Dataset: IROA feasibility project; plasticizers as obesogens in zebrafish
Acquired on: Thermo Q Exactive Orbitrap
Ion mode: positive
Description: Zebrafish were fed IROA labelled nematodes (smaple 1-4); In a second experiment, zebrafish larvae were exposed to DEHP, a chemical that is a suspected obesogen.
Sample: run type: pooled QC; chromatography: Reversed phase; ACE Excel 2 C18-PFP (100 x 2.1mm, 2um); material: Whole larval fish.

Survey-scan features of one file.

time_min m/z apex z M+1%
1.86 86.060 3.3e4 - -
1.86 169.036 8.2e4 - -
1.86 149.023 6.7e4 - -
1.86 290.981 6.6e4 - -
1.86 115.502 6.4e4 - -
1.86 133.513 6.0e4 - -
1.86 288.984 6.0e4 - -
1.86 186.991 3.3e4 - -
1.86 143.010 1.3e5 - -
1.86 158.996 6.6e4 - -
1.86 191.002 6.2e4 - -
1.86 191.513 5.8e4 - -
1.86 115.007 4.1e4 - -
1.86 120.007 3.4e4 - -
1.86 221.993 3.2e4 - -
1.86 103.039 3.2e4 - -
1.87 248.992 1.7e5 - -
1.87 262.996 1.0e5 - -
1.87 289.981 4.4e4 - -
1.87 130.050 3.3e4 - -
1.87 160.031 1.2e5 - -
1.87 272.008 9.6e4 - -
1.87 123.011 7.6e4 - -
1.87 132.017 5.1e4 - -
1.87 285.983 4.3e4 - -
1.87 205.002 3.9e4 - -
1.87 165.007 3.3e4 - -
1.88 242.982 1.9e5 - -
1.88 291.951 1.4e5 1 30
1.88 111.039 1.1e5 - -
1.88 134.024 8.8e4 - -
1.88 326.994 8.3e4 - -
1.88 134.045 6.2e4 - -
1.88 108.536 5.6e4 - -
1.88 134.018 4.5e4 - -
1.88 283.006 4.2e4 - -
1.88 103.061 4.0e4 - -
1.88 177.006 3.7e4 - -
1.88 144.981 3.5e4 - -
1.88 136.061 3.4e4 - -
1.88 235.002 3.3e4 - -
1.88 125.018 7.4e4 - -
1.88 186.007 4.7e4 - -
1.88 139.042 1.0e5 - -
1.88 106.539 4.1e4 - -
1.88 277.989 3.2e4 - -
1.89 114.055 3.8e4 - -
1.89 238.967 3.5e4 - -
1.89 173.988 7.8e4 - -
1.89 97.991 4.7e4 - -
1.90 121.072 1.3e5 - -
1.90 120.077 5.3e4 - -
1.90 90.550 3.5e4 - -
1.91 82.537 8.9e4 - -
1.91 189.123 6.3e4 - -
1.91 132.004 5.8e4 - -
1.91 98.512 4.2e4 - -
1.91 90.548 3.8e4 - -
1.94 142.962 4.5e4 - -
1.95 151.035 1.3e5 - -
1.95 139.050 4.7e4 - -
1.95 162.997 2.0e5 - -
1.97 102.535 3.4e4 - -
1.97 145.000 4.3e4 - -
1.98 187.986 9.7e4 - -
1.98 167.977 9.0e4 - -
1.99 161.969 7.5e4 - -
1.99 193.989 5.2e4 - -
1.99 223.987 4.6e4 - -
1.99 88.525 9.6e4 - -
1.99 157.973 8.1e4 - -
1.99 180.990 8.1e4 - -
1.99 195.968 8.0e4 - -
1.99 119.001 5.4e4 - -
1.99 154.941 3.7e4 - -
2.00 146.029 4.7e4 - -
2.00 199.987 3.2e4 - -
2.00 148.019 7.7e4 - -
2.00 93.037 5.5e4 - -
2.00 91.524 4.9e4 - -
2.02 100.029 8.2e4 - -
2.02 75.026 1.1e5 - -
2.02 93.037 9.4e4 1 8
2.02 104.519 6.4e4 - -
2.02 117.052 4.8e4 - -
2.02 148.039 4.3e4 - -
2.03 79.520 8.8e4 - -
2.04 91.024 7.3e4 - -
2.04 166.986 3.2e4 - -
2.04 183.988 7.2e4 - -
2.04 164.994 3.5e4 - -
2.04 172.956 3.4e4 - -
2.04 147.989 3.3e4 - -
2.05 82.026 1.0e5 - -
2.06 167.012 2.3e5 - -
2.06 122.019 2.3e5 - -
2.06 171.992 1.5e5 - -
2.06 116.966 1.0e5 - -
2.06 190.002 4.0e4 - -
2.06 140.961 3.4e4 - -
2.06 102.518 4.0e4 - -
2.06 126.998 3.3e4 - -
2.06 145.954 3.3e4 - -
2.07 100.033 2.9e5 - -
2.07 97.968 3.3e4 - -
2.07 123.044 4.2e4 - -
2.07 211.002 4.1e4 - -
2.08 101.527 1.2e5 - -
2.08 138.986 8.2e4 - -
2.08 129.979 5.3e4 - -
2.08 88.521 4.9e4 - -
2.08 127.989 4.7e4 - -
2.08 114.971 3.6e4 - -
2.08 120.023 1.6e5 - -
2.08 139.964 1.2e5 - -
2.08 90.976 8.3e4 - -
2.09 100.529 3.3e4 - -
2.09 105.003 3.2e4 - -
2.09 148.976 2.3e5 - -
2.09 150.014 1.3e5 - -
2.09 130.017 6.8e4 - -
2.09 177.957 5.4e4 - -
2.09 200.972 5.1e4 - -
2.10 162.008 1.0e5 - -
2.10 120.981 9.0e4 - -
2.10 172.977 4.6e4 - -
2.10 90.020 6.6e4 - -
2.10 131.974 3.8e4 - -
2.11 113.963 1.6e5 - -
2.11 137.987 1.0e5 - -
2.11 186.956 7.9e4 - -
2.11 125.003 3.5e4 - -
2.11 102.970 3.0e5 - -
2.11 97.029 6.9e4 - -
2.11 140.982 6.3e4 - -
2.11 90.504 3.7e4 - -
2.12 176.972 1.2e5 - -
2.12 169.976 5.3e4 - -
2.12 152.947 3.4e4 - -
2.12 130.008 1.4e5 - -
2.12 186.980 8.0e4 - -
2.12 99.003 5.6e4 - -
2.12 184.986 2.0e5 - -
2.12 144.992 7.8e4 - -
2.13 98.984 2.8e5 - -
2.13 158.003 1.5e5 - -
2.13 106.992 4.6e4 - -
2.13 154.967 3.6e4 - -
2.14 81.014 5.3e4 - -
2.14 97.534 4.0e4 - -
2.15 130.966 1.8e5 - -
2.15 177.014 4.1e4 - -
2.15 82.022 3.3e4 - -
2.15 81.000 1.2e5 - -
2.15 138.995 1.0e5 - -
2.15 118.506 8.6e4 - -
2.15 102.531 6.6e4 - -
2.15 110.550 4.0e4 - -
2.16 202.985 1.3e5 - -
2.16 120.522 8.4e4 - -
2.16 109.500 7.7e4 - -
2.16 120.027 7.3e4 - -
2.16 220.977 7.0e4 - -
2.16 223.974 6.6e4 - -
2.16 225.010 6.4e4 - -
2.16 185.022 5.8e4 - -
2.16 184.974 4.0e4 - -
2.16 227.996 3.9e4 - -
2.16 156.042 3.1e5 - -
2.16 108.016 2.8e5 - -
2.16 85.010 2.4e5 - -
2.16 100.009 6.2e4 - -
2.16 293.064 6.0e4 - -
2.16 274.986 5.7e4 - -
2.16 123.025 5.7e4 - -
2.16 112.019 4.3e4 - -
2.16 226.001 1.4e5 - -
2.16 208.995 8.8e4 - -
2.16 224.972 7.0e4 - -
2.16 193.019 6.8e4 - -
2.16 258.971 6.2e4 - -
2.16 213.016 5.8e4 - -
2.16 397.093 4.2e4 - -
2.16 205.992 4.1e4 - -
2.17 112.516 1.9e5 - -
2.17 102.512 7.9e4 - -
2.17 102.016 7.8e4 - -
2.17 88.039 5.0e4 - -
2.17 141.072 4.9e4 - -
2.17 221.965 8.3e4 - -
2.17 321.007 7.9e4 - -
2.17 122.529 6.6e4 - -
2.17 130.984 6.2e4 - -
2.17 165.016 5.5e4 - -
2.18 142.012 2.6e5 - -
2.18 176.966 2.1e5 - -
2.18 224.999 8.9e4 - -
2.18 153.003 4.1e4 - -
2.18 267.031 1.1e5 - -
2.18 330.042 3.2e5 - -
